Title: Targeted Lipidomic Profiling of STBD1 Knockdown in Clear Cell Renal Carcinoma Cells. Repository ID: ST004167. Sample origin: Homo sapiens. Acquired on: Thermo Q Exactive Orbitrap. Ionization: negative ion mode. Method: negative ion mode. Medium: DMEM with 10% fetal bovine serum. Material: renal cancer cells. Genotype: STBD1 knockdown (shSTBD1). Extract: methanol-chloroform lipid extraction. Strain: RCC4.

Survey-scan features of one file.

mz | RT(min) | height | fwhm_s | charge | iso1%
239.165 | 19.60 | 1.5e4 | 21 | - | -
383.865 | 19.63 | 1.7e4 | 84 | - | -
422.837 | 19.66 | 5.1e4 | 212 | - | -
223.886 | 19.66 | 3.5e4 | 76 | - | -
429.151 | 19.66 | 2.3e4 | 61 | - | -
205.988 | 19.66 | 1.6e4 | 118 | - | -
205.839 | 19.69 | 1.5e5 | 122 | - | -
502.138 | 19.69 | 9.0e4 | 129 | - | -
484.163 | 19.69 | 2.5e4 | 75 | - | -
284.174 | 19.69 | 1.6e4 | 10 | - | -
298.888 | 19.71 | 7.2e4 | 217 | - | -
480.795 | 19.71 | 3.8e4 | 191 | - | -
272.096 | 19.71 | 1.9e4 | 95 | - | -
536.153 | 19.74 | 3.4e4 | 116 | - | -
616.770 | 19.74 | 3.2e4 | 105 | - | -
424.834 | 19.76 | 4.8e4 | 199 | - | -
608.739 | 19.79 | 3.9e4 | 92 | - | -
503.141 | 19.79 | 2.2e4 | 119 | - | -
359.208 | 19.82 | 1.8e4 | 220 | - | -
449.856 | 19.84 | 2.8e4 | 102 | - | -
381.868 | 19.84 | 2.6e4 | 169 | - | -
207.836 | 19.87 | 1.6e5 | 132 | - | -
517.843 | 19.87 | 3.2e4 | 72 | - | -
606.742 | 19.95 | 2.5e4 | 126 | - | -
550.780 | 19.98 | 5.2e4 | 174 | - | -
676.726 | 19.98 | 2.9e4 | 80 | - | -
655.816 | 19.98 | 2.1e4 | 29 | - | -
505.138 | 19.98 | 2.0e4 | 110 | - | -
678.723 | 19.98 | 2.0e4 | 46 | - | -
364.878 | 20.00 | 9.4e4 | 215 | - | -
286.862 | 20.00 | 7.5e4 | 212 | - | -
610.735 | 20.00 | 2.3e4 | 137 | - | -
562.806 | 20.00 | 2.1e4 | 59 | - | -
567.770 | 20.00 | 1.6e4 | 116 | - | -
214.783 | 20.00 | 1.5e4 | 35 | - | -
313.881 | 20.03 | 3.1e4 | 209 | - | -
454.135 | 20.03 | 2.7e4 | 103 | - | -
516.827 | 20.03 | 1.5e4 | 81 | - | -
746.711 | 20.03 | 1.5e4 | 53 | - | -
645.786 | 20.08 | 1.7e4 | 70 | - | -
231.917 | 20.11 | 7.6e4 | 107 | - | -
456.132 | 20.11 | 2.5e4 | 111 | - | -
200.858 | 20.11 | 1.5e4 | 105 | - | -
597.857 | 20.11 | 1.5e4 | 13 | - | -
229.920 | 20.14 | 1.2e5 | 114 | - | -
482.166 | 20.14 | 3.9e4 | 107 | - | -
251.787 | 20.14 | 1.8e4 | 97 | - | -
688.752 | 20.16 | 2.2e4 | 46 | - | -
630.793 | 20.16 | 2.2e4 | 35 | - | -
668.694 | 20.16 | 2.1e4 | 38 | - | -
577.799 | 20.16 | 1.7e4 | 102 | - | -
448.840 | 20.16 | 1.6e4 | 43 | - | -
499.783 | 20.16 | 1.5e4 | 118 | - | -
215.868 | 20.19 | 8.0e4 | 116 | - | -
492.821 | 20.19 | 7.1e4 | 188 | - | -
504.135 | 20.19 | 7.0e4 | 105 | - | -
628.796 | 20.19 | 6.0e4 | 75 | - | -
366.875 | 20.19 | 5.8e4 | 215 | - | -
686.755 | 20.19 | 4.7e4 | 67 | - | -
684.757 | 20.19 | 3.1e4 | 67 | - | -
616.224 | 20.19 | 2.0e4 | 59 | - | -
216.879 | 20.19 | 1.9e4 | 76 | - | -
331.177 | 20.19 | 1.6e4 | 94 | - | -
502.850 | 20.22 | 8.1e4 | 121 | - | -
560.809 | 20.22 | 6.6e4 | 105 | - | -
544.185 | 20.22 | 4.9e4 | 84 | 1 | 39
534.157 | 20.22 | 3.8e4 | 110 | - | -
323.910 | 20.22 | 3.6e4 | 212 | - | -
429.860 | 20.22 | 3.5e4 | 110 | - | -
497.847 | 20.22 | 2.8e4 | 21 | - | -
552.777 | 20.22 | 2.7e4 | 84 | - | -
420.038 | 20.22 | 2.3e4 | 56 | - | -
598.710 | 20.22 | 2.3e4 | 53 | - | -
507.814 | 20.22 | 2.1e4 | 73 | - | -
451.853 | 20.22 | 2.0e4 | 110 | - | -
207.066 | 20.22 | 1.8e4 | 13 | - | -
586.811 | 20.22 | 1.5e4 | 51 | - | -
209.833 | 20.24 | 5.9e4 | 121 | - | -
217.865 | 20.24 | 5.2e4 | 114 | - | -
696.783 | 20.24 | 4.7e4 | 43 | - | -
436.067 | 20.24 | 3.7e4 | 27 | - | -
764.771 | 20.24 | 3.2e4 | 51 | - | -
219.878 | 20.24 | 2.6e4 | 72 | - | -
674.729 | 20.24 | 2.1e4 | 33 | - | -
542.748 | 20.24 | 2.1e4 | 141 | - | -
587.828 | 20.24 | 2.0e4 | 76 | - | -
356.911 | 20.24 | 1.9e4 | 44 | - | -
713.773 | 20.24 | 1.7e4 | 27 | - | -
457.317 | 20.24 | 1.6e4 | 21 | - | -
296.891 | 20.27 | 1.3e5 | 217 | - | -
432.866 | 20.27 | 1.1e5 | 214 | - | -
228.903 | 20.27 | 4.3e4 | 214 | - | -
548.783 | 20.27 | 4.1e4 | 183 | - | -
230.900 | 20.27 | 3.2e4 | 217 | - | -
754.742 | 20.27 | 2.8e4 | 49 | - | -
575.802 | 20.27 | 2.3e4 | 26 | - | -
620.764 | 20.27 | 2.2e4 | 72 | - | -
396.961 | 20.27 | 2.2e4 | 61 | - | -
529.869 | 20.27 | 2.1e4 | 13 | - | -
742.717 | 20.27 | 1.9e4 | 46 | - | -
